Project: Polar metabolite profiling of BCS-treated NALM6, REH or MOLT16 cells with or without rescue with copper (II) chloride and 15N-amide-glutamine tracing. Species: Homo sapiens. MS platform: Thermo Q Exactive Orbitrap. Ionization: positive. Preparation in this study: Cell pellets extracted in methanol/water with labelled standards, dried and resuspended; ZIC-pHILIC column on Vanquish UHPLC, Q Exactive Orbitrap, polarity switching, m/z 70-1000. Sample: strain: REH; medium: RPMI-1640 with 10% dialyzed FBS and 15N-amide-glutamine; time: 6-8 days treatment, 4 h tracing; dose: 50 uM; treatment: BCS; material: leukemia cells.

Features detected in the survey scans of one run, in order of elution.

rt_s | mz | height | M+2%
64 | 126.094 | 1.5e5 | -
69 | 431.383 | 8.1e4 | -
70 | 124.083 | 4.4e5 | -
70 | 99.068 | 1.1e5 | -
84 | 221.103 | 9.2e4 | -
84 | 254.124 | 9.0e4 | -
84 | 188.103 | 9.0e4 | -
84 | 167.155 | 8.6e4 | -
85 | 72.081 | 8.0e4 | -
85 | 168.088 | 7.9e4 | -
87 | 124.124 | 1.8e5 | -
90 | 118.086 | 8.0e5 | -
90 | 99.079 | 4.9e5 | -
90 | 126.094 | 1.4e5 | -
90 | 518.257 | 1.0e5 | -
90 | 91.050 | 1.0e5 | -
90 | 186.124 | 9.2e4 | -
90 | 302.243 | 8.9e4 | -
90 | 145.061 | 8.0e4 | -
91 | 124.092 | 4.5e5 | -
91 | 182.191 | 4.3e5 | -
91 | 124.082 | 3.7e5 | -
91 | 98.048 | 1.8e5 | -
91 | 124.095 | 1.2e5 | -
91 | 155.107 | 9.6e4 | -
91 | 225.098 | 8.5e4 | -
91 | 209.140 | 7.7e4 | -
97 | 577.518 | 2.2e5 | -
97 | 909.542 | 1.4e5 | -
99 | 840.567 | 7.9e5 | 18
99 | 836.538 | 7.9e5 | -
99 | 788.540 | 5.9e5 | -
99 | 839.555 | 4.6e5 | -
99 | 887.560 | 4.6e5 | 22
99 | 762.522 | 4.1e5 | -
99 | 812.541 | 3.9e5 | -
99 | 815.560 | 3.5e5 | -
99 | 625.515 | 2.9e5 | -
99 | 877.558 | 1.7e5 | -
99 | 930.604 | 1.6e5 | -
99 | 603.535 | 1.4e5 | -
100 | 627.531 | 8.7e5 | -
100 | 73.076 | 4.8e5 | -
100 | 184.070 | 2.2e5 | -
100 | 89.841 | 2.1e5 | -
100 | 124.125 | 1.5e5 | -
102 | 81.393 | 2.2e5 | -
102 | 87.510 | 1.9e5 | -
102 | 660.555 | 1.4e5 | -
102 | 599.503 | 1.3e5 | -
103 | 838.552 | 9.1e5 | -
103 | 674.281 | 4.1e5 | -
103 | 876.554 | 3.3e5 | -
103 | 878.565 | 2.3e5 | -
103 | 89.953 | 2.0e5 | -
105 | 87.399 | 9.2e5 | -
105 | 796.579 | 8.8e5 | -
105 | 818.603 | 8.7e5 | -
105 | 820.617 | 8.3e5 | -
105 | 902.572 | 8.3e5 | -
105 | 822.633 | 8.3e5 | 26
105 | 800.611 | 7.9e5 | -
105 | 720.550 | 7.7e5 | -
105 | 778.567 | 7.6e5 | -
105 | 692.554 | 7.3e5 | -
105 | 862.622 | 7.3e5 | -
105 | 854.562 | 7.2e5 | -
105 | 84.620 | 6.9e5 | -
105 | 776.550 | 6.7e5 | -
105 | 773.619 | 5.9e5 | -
105 | 814.558 | 5.6e5 | -
105 | 774.536 | 5.3e5 | -
105 | 89.842 | 5.3e5 | -
105 | 740.520 | 5.2e5 | -
105 | 90.066 | 5.1e5 | -
105 | 864.641 | 4.8e5 | -
105 | 84.507 | 4.6e5 | -
105 | 86.951 | 4.5e5 | -
105 | 84.285 | 4.5e5 | -
105 | 87.511 | 4.4e5 | -
105 | 880.584 | 4.0e5 | -
105 | 663.452 | 4.0e5 | -
105 | 882.596 | 4.0e5 | -
105 | 902.391 | 3.8e5 | -
105 | 680.475 | 3.7e5 | -
105 | 804.549 | 3.6e5 | -
105 | 82.955 | 3.5e5 | -
105 | 538.521 | 3.5e5 | -
105 | 824.611 | 3.2e5 | -
105 | 884.610 | 2.9e5 | -
105 | 87.175 | 2.7e5 | -
105 | 87.398 | 2.7e5 | -
105 | 742.535 | 2.5e5 | -
105 | 742.571 | 2.5e5 | -
105 | 90.177 | 2.5e5 | -
105 | 702.538 | 2.4e5 | -
105 | 918.370 | 2.3e5 | -
105 | 733.588 | 2.2e5 | -
105 | 676.296 | 2.2e5 | -
105 | 722.507 | 2.2e5 | -
105 | 662.570 | 2.1e5 | -
105 | 81.506 | 2.1e5 | -
105 | 706.568 | 2.1e5 | -
105 | 88.289 | 2.0e5 | -
105 | 526.362 | 2.0e5 | -
105 | 842.655 | 2.0e5 | -
105 | 885.364 | 1.9e5 | -
105 | 738.539 | 1.9e5 | -
105 | 87.623 | 1.9e5 | -
105 | 691.309 | 1.9e5 | -
105 | 684.198 | 1.8e5 | -
105 | 92.957 | 1.8e5 | -
105 | 629.544 | 1.8e5 | -
105 | 820.581 | 1.7e5 | -
105 | 783.601 | 1.5e5 | -
105 | 764.550 | 1.5e5 | -
105 | 92.733 | 1.4e5 | -
105 | 90.290 | 1.4e5 | -
105 | 86.950 | 1.3e5 | -
105 | 85.394 | 1.2e5 | -
105 | 688.583 | 1.2e5 | -
106 | 184.074 | 5.9e5 | -
106 | 780.584 | 4.9e5 | -
106 | 81.394 | 4.6e5 | -
106 | 256.850 | 4.5e5 | -
106 | 798.593 | 4.4e5 | -
106 | 822.596 | 4.4e5 | -
106 | 708.540 | 4.0e5 | -
106 | 716.554 | 3.6e5 | -
106 | 654.330 | 2.4e5 | -
106 | 886.625 | 2.3e5 | -
106 | 351.242 | 2.1e5 | -
106 | 85.398 | 2.0e5 | -
106 | 888.640 | 1.8e5 | -
106 | 89.618 | 1.4e5 | -
106 | 737.577 | 1.3e5 | -
108 | 385.272 | 8.6e5 | -
108 | 401.340 | 2.0e5 | -
108 | 576.410 | 1.9e5 | -
108 | 752.513 | 1.6e5 | -
109 | 124.082 | 7.2e5 | -
109 | 369.350 | 2.2e5 | -
111 | 724.547 | 7.6e5 | -
111 | 767.571 | 6.4e5 | -
111 | 745.555 | 5.6e5 | -
111 | 704.521 | 5.4e5 | -
111 | 754.531 | 4.8e5 | -
111 | 863.625 | 4.5e5 | -
111 | 284.069 | 3.9e5 | -
111 | 312.100 | 3.5e5 | -
111 | 799.599 | 3.1e5 | -
111 | 664.459 | 2.8e5 | -
111 | 716.519 | 2.4e5 | -
111 | 764.515 | 2.3e5 | -
111 | 664.526 | 2.2e5 | -
111 | 300.198 | 1.5e5 | -
111 | 78.503 | 1.4e5 | -
112 | 470.068 | 8.4e5 | -
112 | 421.317 | 6.8e5 | -
112 | 701.552 | 6.5e5 | -
112 | 700.567 | 6.0e5 | -
112 | 732.584 | 3.7e5 | -
112 | 693.557 | 3.3e5 | -
112 | 728.519 | 3.2e5 | -
112 | 81.618 | 2.8e5 | -
112 | 175.098 | 2.8e5 | -
112 | 352.320 | 2.7e5 | -
112 | 352.159 | 2.6e5 | -
112 | 449.348 | 2.4e5 | -
112 | 78.174 | 2.2e5 | -
112 | 209.117 | 2.2e5 | -
112 | 690.537 | 2.1e5 | -
112 | 336.325 | 2.1e5 | -
112 | 811.665 | 2.0e5 | -
112 | 740.556 | 1.9e5 | -
112 | 209.104 | 1.9e5 | -
112 | 870.990 | 1.9e5 | -
112 | 760.650 | 1.9e5 | -
112 | 154.061 | 1.8e5 | -
112 | 191.093 | 1.7e5 | -
112 | 338.341 | 1.7e5 | -
112 | 678.501 | 1.6e5 | -
112 | 636.494 | 1.6e5 | -
112 | 308.279 | 1.6e5 | -
112 | 388.211 | 1.6e5 | -
112 | 532.386 | 1.6e5 | -
112 | 81.729 | 1.3e5 | -
112 | 130.050 | 1.2e5 | -
114 | 295.189 | 2.3e5 | -
114 | 356.242 | 2.2e5 | -
114 | 312.325 | 2.0e5 | -
114 | 127.050 | 1.7e5 | -
114 | 502.041 | 1.7e5 | -
114 | 211.119 | 1.5e5 | -
114 | 717.557 | 1.4e5 | -
115 | 243.684 | 4.7e5 | -
115 | 327.007 | 3.4e5 | -
115 | 466.174 | 3.0e5 | -
115 | 485.358 | 3.0e5 | -
115 | 361.183 | 2.5e5 | -
